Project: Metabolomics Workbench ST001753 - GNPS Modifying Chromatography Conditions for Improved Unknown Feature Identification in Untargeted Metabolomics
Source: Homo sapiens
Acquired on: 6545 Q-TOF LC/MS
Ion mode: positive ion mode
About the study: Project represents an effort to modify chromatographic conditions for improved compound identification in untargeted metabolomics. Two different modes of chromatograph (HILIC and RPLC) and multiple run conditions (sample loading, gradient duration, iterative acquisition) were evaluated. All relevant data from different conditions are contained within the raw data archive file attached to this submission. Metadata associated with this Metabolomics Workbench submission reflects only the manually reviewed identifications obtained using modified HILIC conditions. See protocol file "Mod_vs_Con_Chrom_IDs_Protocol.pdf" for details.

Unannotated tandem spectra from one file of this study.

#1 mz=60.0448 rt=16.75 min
60.046[0.113],58.066[0.051],45.083[0.011],45.058[0.468],44.206[0.022],44.050[1.000],43.019[0.164],42.034[0.104]

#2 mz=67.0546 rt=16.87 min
65.070[0.018],65.040[0.474],41.063[0.012],41.038[0.544],41.027[1.000],40.123[0.041],40.018[0.149]

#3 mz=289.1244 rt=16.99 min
289.123[1.000],257.911[0.114],253.046[0.135],244.093[0.151],242.976[0.113],241.014[0.164],231.118[0.902],201.057[0.139],168.102[0.219],166.870[0.098],156.996[0.164],152.993[0.240],119.067[0.129],91.056[0.107],69.071[0.180],44.049[0.102],43.017[0.099],42.035[0.132]

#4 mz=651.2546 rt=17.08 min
651.254[1.000],634.283[0.037],634.220[0.079],633.236[0.115],621.242[0.156],616.207[0.064],605.349[0.047],599.173[0.037],593.246[0.079],564.940[0.049],428.153[0.051],427.162[0.799],409.138[0.036],390.934[0.066],364.110[0.051],355.177[0.073],343.008[0.087],258.015[0.052]

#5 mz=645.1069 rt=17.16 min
645.104[1.000],637.293[0.025],628.284[0.068],627.295[0.060],591.640[0.043],582.536[0.065],568.889[0.017],481.170[0.047],470.077[0.067],469.073[0.655],426.176[0.031],421.105[0.014],397.172[0.034],316.189[0.017],294.042[0.034],293.039[0.240],115.085[0.086],86.097[0.033]

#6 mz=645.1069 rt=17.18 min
645.103[1.000],637.095[0.158],596.588[0.025],555.108[0.025],527.031[0.054],490.838[0.059],487.214[0.024],469.073[0.420],447.036[0.047],444.754[0.102],432.197[0.105],423.064[0.066],402.463[0.021],360.731[0.079],342.125[0.029],293.042[0.426],174.059[0.026],70.067[0.088]

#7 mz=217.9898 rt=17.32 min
212.066[0.069],180.916[0.056],176.963[0.205],176.909[0.112],171.000[0.058],160.035[0.094],156.885[0.047],145.049[0.145],132.996[0.176],132.973[1.000],120.078[0.088],113.962[0.085],111.888[0.049],105.070[0.034],103.984[0.049],84.080[0.045],80.975[0.116],72.083[0.058]

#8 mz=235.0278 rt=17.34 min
220.003[0.151],217.035[0.085],193.014[0.070],191.035[0.092],188.961[0.194],177.992[0.440],163.006[1.000],160.988[0.231],147.982[0.139],121.063[0.124],109.048[0.144],105.034[0.222],98.983[0.078],91.055[0.071],85.065[0.069],58.996[0.086],55.982[0.114],55.019[0.093]

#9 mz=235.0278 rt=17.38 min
235.026[0.191],220.003[0.123],207.116[0.139],196.907[0.142],191.036[0.240],189.090[0.192],188.904[0.142],185.903[0.130],173.999[0.172],163.006[1.000],162.903[0.191],160.991[0.316],131.013[0.144],130.979[0.292],109.076[0.280],102.052[0.133],98.985[0.162],45.034[0.269]

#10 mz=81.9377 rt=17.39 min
80.077[0.036],80.057[0.351],79.071[0.042],79.053[0.300],77.038[0.036],67.041[0.391],66.041[0.087],56.964[0.208],55.056[0.875],55.043[0.287],54.071[0.027],54.037[1.000],53.040[0.502],41.039[0.956]

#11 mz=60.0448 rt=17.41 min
45.058[0.096],44.379[0.010],44.103[0.012],44.050[1.000],43.030[0.010],42.035[0.131]

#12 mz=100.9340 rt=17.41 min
83.068[0.012],82.064[0.012],75.024[0.021],72.986[0.016],72.938[1.000],72.082[0.050],68.943[0.020],56.965[0.039],56.942[0.023],55.935[0.248],55.055[0.111],44.050[0.137],43.019[0.011]

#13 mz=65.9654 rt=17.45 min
65.966[1.000],51.022[0.125]

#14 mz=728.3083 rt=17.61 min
728.308[1.000],726.247[0.031],722.293[0.038],714.261[0.037],713.333[0.018],712.339[0.052],711.032[0.020],710.296[0.031],709.316[0.028],706.305[0.035],698.289[0.200],673.288[0.024],668.891[0.023],586.033[0.023],356.041[0.046],355.054[0.058],298.041[0.053],86.095[0.039]

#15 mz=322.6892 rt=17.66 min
286.150[0.148],271.153[0.055],269.126[0.089],268.139[0.046],251.112[0.062],232.092[0.049],226.127[0.044],203.051[0.049],140.002[0.042],132.100[0.095],112.089[0.053],102.092[0.059],102.053[0.044],87.099[0.051],86.097[1.000],70.065[0.045],69.071[0.075],44.050[0.042]

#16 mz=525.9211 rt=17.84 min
508.081[0.110],491.579[0.169],454.889[0.217],454.558[0.216],415.423[0.103],411.189[0.091],357.065[0.100],352.163[0.097],349.173[0.118],334.144[0.110],296.135[0.091],225.096[0.092],209.136[0.181],187.106[0.300],158.089[0.092],127.084[0.351],110.072[1.000],44.050[0.123]

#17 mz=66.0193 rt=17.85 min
40.031[1.000]

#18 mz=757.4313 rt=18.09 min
757.426[1.000],739.362[0.051],735.866[0.054],691.222[0.044],685.205[0.118],683.377[0.082],673.565[0.083],665.813[0.051],660.071[0.059],606.148[0.101],520.955[0.116],503.108[0.049],500.595[0.181],500.273[0.101],396.121[0.051],311.082[0.052],281.047[0.060],175.119[0.075]

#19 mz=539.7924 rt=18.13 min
539.791[0.736],516.279[0.500],508.168[0.277],500.261[0.304],495.842[0.257],483.262[0.367],452.238[0.398],435.235[0.255],322.157[0.482],300.123[0.281],251.111[1.000],233.099[0.305],224.119[0.381],223.117[0.679],208.070[0.725],205.105[0.680],110.073[0.293],88.039[0.364]

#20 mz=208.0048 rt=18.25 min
190.120[0.066],180.077[0.118],175.977[0.142],162.124[0.302],123.080[0.114],122.988[0.167],120.973[1.000],120.082[0.127],119.044[0.085],108.079[0.115],106.067[0.077],95.047[0.075],94.957[0.154],82.070[0.105],67.055[0.179],67.041[0.061],57.032[0.142],55.934[0.105]

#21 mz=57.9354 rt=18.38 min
57.935[1.000],56.049[0.091],55.934[0.058],44.050[0.088],43.037[0.061],42.035[0.181],40.031[0.055]

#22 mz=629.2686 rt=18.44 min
629.266[1.000],593.204[0.066],578.718[0.080],540.219[0.190],492.209[0.091],483.193[0.056],453.182[0.047],363.171[0.076],327.155[0.069],326.095[0.050],324.144[0.439],316.129[0.165],296.146[0.165],170.084[0.048],159.090[0.127],159.075[0.060],142.063[0.051],88.977[0.047]

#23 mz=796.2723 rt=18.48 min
796.269[1.000],788.349[0.131],781.388[0.146],780.385[0.530],779.363[0.196],779.319[0.092],778.353[0.078],773.990[0.086],766.327[0.125],766.257[0.088],758.392[0.167],757.405[0.103],740.366[0.076],739.303[0.131],674.438[0.220],546.127[0.129],517.104[0.120],277.073[0.175]

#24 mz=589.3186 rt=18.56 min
580.784[0.370],571.303[1.000],487.217[0.354],475.019[0.463],458.222[0.899],440.203[0.826],395.187[0.391],386.169[0.374],357.171[0.423],343.194[0.543],327.126[0.583],326.165[0.513],229.118[0.469],202.115[0.449],173.052[0.444],132.099[0.607],101.070[0.501],86.095[0.345]

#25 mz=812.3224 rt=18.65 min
812.319[1.000],795.329[0.024],782.301[0.100],780.812[0.023],764.298[0.028],758.374[0.023],757.847[0.052],730.319[0.021],691.637[0.147],679.239[0.045],633.987[0.140],582.217[0.033],551.250[0.019],529.147[0.082],422.183[0.047],422.150[0.125],405.236[0.039],189.085[0.091]

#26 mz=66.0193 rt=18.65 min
40.027[1.000]

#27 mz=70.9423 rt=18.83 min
70.940[1.000],53.939[0.773],44.981[0.374],44.050[0.441],43.054[0.949],43.018[0.609],42.134[0.159],42.080[0.060],42.034[0.401],41.038[0.082]

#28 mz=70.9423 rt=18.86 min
70.942[0.599],53.967[0.032],53.939[0.862],43.252[0.024],43.054[0.118],43.018[0.261],42.034[0.259],41.039[1.000]

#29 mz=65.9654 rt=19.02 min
65.965[1.000],56.966[0.097],40.031[0.137]

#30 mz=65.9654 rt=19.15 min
65.965[1.000],40.288[0.014],40.031[0.131]

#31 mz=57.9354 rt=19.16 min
57.935[1.000],56.051[0.127],55.934[0.063],43.043[0.604],42.058[0.014],42.034[0.464],41.039[0.127]

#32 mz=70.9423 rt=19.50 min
70.942[0.061],56.049[0.457],55.934[1.000],53.937[0.203],44.049[0.661],43.054[0.540],43.017[0.058],41.040[0.252]

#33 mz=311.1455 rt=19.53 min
268.078[0.116],267.077[1.000],265.061[0.228],263.047[0.479],247.009[0.099],236.995[0.120],235.046[0.128],232.987[0.177],223.016[0.399],195.018[0.312],183.148[0.104],181.085[0.146],123.041[0.208],116.068[0.107],110.069[0.134],100.114[0.116],82.033[0.106],70.066[0.199]

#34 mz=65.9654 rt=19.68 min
65.965[1.000],50.635[0.065]

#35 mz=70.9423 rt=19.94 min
70.941[1.000],56.048[0.460],55.932[0.161],53.939[0.618],53.037[0.430],44.050[0.595],43.053[0.401],43.042[0.443],41.039[0.403]

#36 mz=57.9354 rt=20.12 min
57.935[1.000],56.051[0.191],55.934[0.014],44.050[0.085],43.067[0.006],43.043[0.222],42.231[0.018],42.034[0.578]

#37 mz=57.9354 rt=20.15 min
57.936[1.000],44.048[0.017],43.043[0.168],42.034[0.322],41.038[0.022]

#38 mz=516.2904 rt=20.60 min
516.288[1.000],469.883[0.122],466.847[0.238],412.182[0.125],341.729[0.201],341.155[0.120],300.169[0.127],290.149[0.151],281.097[0.126],270.038[0.133],269.979[0.179],255.106[0.161],207.109[0.151],120.080[0.174],86.095[0.190],74.057[0.150],70.064[0.245],44.050[0.190]

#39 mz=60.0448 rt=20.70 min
60.044[0.040],45.057[0.163],44.050[1.000],43.018[0.239]

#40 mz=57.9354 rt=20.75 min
57.935[1.000],44.050[0.069],43.122[0.052],43.043[0.071],42.035[0.583]

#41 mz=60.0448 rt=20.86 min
58.064[0.022],45.058[0.443],45.022[0.074],44.082[0.024],44.050[1.000],43.029[0.070],43.018[0.044],42.033[0.044]

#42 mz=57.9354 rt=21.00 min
57.935[1.000],44.050[0.086],43.069[0.015],43.043[0.499],42.035[0.518],41.039[0.041]

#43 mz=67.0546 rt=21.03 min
67.054[0.622],65.064[0.013],65.040[0.388],51.171[0.115],51.050[0.014],51.024[0.298],41.039[1.000],40.018[0.514]

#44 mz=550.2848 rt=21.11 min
550.289[0.202],533.617[0.083],502.938[0.102],464.195[0.058],450.212[0.126],363.690[0.158],350.166[0.167],279.133[1.000],239.098[0.116],231.144[0.068],195.084[0.070],182.084[0.060],178.032[0.172],136.075[0.199],110.069[0.086],101.069[0.060],81.032[0.077],70.065[0.158]

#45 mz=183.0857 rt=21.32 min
165.068[0.470],165.051[0.156],154.077[0.298],149.079[0.298],127.051[0.222],127.019[0.158],124.990[0.183],100.986[0.151],97.945[0.397],96.937[1.000],95.086[0.282],95.045[0.341],93.972[0.242],83.930[0.269],77.040[0.177],70.066[0.565],67.055[0.306],55.017[0.244]

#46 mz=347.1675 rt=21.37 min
347.166[0.308],315.138[0.019],315.062[0.022],297.050[0.082],262.005[0.018],252.061[0.048],251.057[1.000],242.066[0.016],223.061[0.092],222.054[0.211],214.085[0.017],210.050[0.015],200.070[0.014],195.064[0.014],113.107[0.015],112.099[0.014],84.081[0.014],44.050[0.015]

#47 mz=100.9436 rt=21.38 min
72.985[0.013],72.937[1.000],72.081[0.015],71.029[0.012],68.943[0.010],56.942[0.017],56.057[0.016],56.050[0.020],55.935[0.130],55.055[0.141],44.993[0.018],44.050[0.098],43.018[0.018],41.039[0.012]

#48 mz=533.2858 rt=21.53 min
533.284[0.523],524.280[0.053],488.302[0.040],487.296[0.108],465.255[0.045],464.756[0.045],432.201[0.069],414.190[0.080],286.133[0.054],285.133[0.424],258.142[0.080],257.138[0.386],212.115[0.041],175.117[0.075],138.066[0.083],129.103[0.042],120.082[0.061],110.071[1.000]

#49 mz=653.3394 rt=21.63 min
653.339[1.000],635.327[0.033],609.184[0.051],608.293[0.049],585.962[0.060],566.178[0.038],565.703[0.060],518.744[0.043],402.212[0.066],379.081[0.035],262.153[0.054],245.131[0.041],195.073[0.044],158.089[0.042],118.086[0.033],113.074[0.039],70.066[0.125],60.057[0.048]

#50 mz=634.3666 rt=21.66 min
634.365[1.000],619.735[0.137],618.759[0.140],578.687[0.088],573.767[0.069],554.292[0.066],529.842[0.121],505.710[0.113],495.189[0.090],469.287[0.113],458.258[0.069],417.898[0.065],401.209[0.074],265.084[0.163],262.146[0.068],218.115[0.068],115.960[0.123],84.079[0.124]

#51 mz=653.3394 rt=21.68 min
653.340[1.000],643.312[0.119],635.238[0.063],618.266[0.060],596.884[0.075],591.199[0.083],580.721[0.088],526.756[0.065],526.142[0.091],508.750[0.106],452.485[0.107],437.226[0.053],411.168[0.046],408.150[0.055],406.066[0.071],402.207[0.140],176.118[0.054],98.060[0.095]

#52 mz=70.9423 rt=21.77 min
70.941[0.917],56.049[0.402],54.035[0.346],53.940[0.505],44.077[0.014],44.050[0.601],43.055[1.000]

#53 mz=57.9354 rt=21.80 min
57.935[1.000],43.041[0.052],42.035[0.700],41.038[0.077]

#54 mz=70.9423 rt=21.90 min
70.942[1.000],68.047[0.086],54.043[0.022],53.939[0.195],51.019[0.034],43.054[0.295],43.018[0.827],42.985[0.270],42.033[0.031],41.039[0.407]

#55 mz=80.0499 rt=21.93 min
80.049[0.525],78.035[0.056],63.011[0.011],62.981[0.237],53.039[1.000]

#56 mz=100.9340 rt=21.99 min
73.082[0.013],72.937[1.000],70.942[0.012],68.941[0.018],58.995[0.021],55.935[0.325],55.055[0.111],51.941[0.010],44.050[0.103],43.018[0.031],41.039[0.015]

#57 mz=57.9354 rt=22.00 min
57.935[1.000],55.934[0.102],43.040[0.015],42.349[0.022],42.034[0.459],41.038[0.021]

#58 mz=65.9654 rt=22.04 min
65.966[1.000],51.022[0.036],40.044[0.006],40.019[0.146]

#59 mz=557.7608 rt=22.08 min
557.766[0.097],548.748[0.052],543.749[0.132],543.256[0.511],542.752[1.000],534.736[0.070],534.246[0.089],533.742[0.086],525.228[0.042],522.249[0.052],521.749[0.049],513.235[0.105],512.733[0.185],412.175[0.045],401.461[0.048],254.161[0.055],195.066[0.041],112.076[0.049]

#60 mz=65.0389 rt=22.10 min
63.025[0.341],49.982[0.240],49.008[1.000]
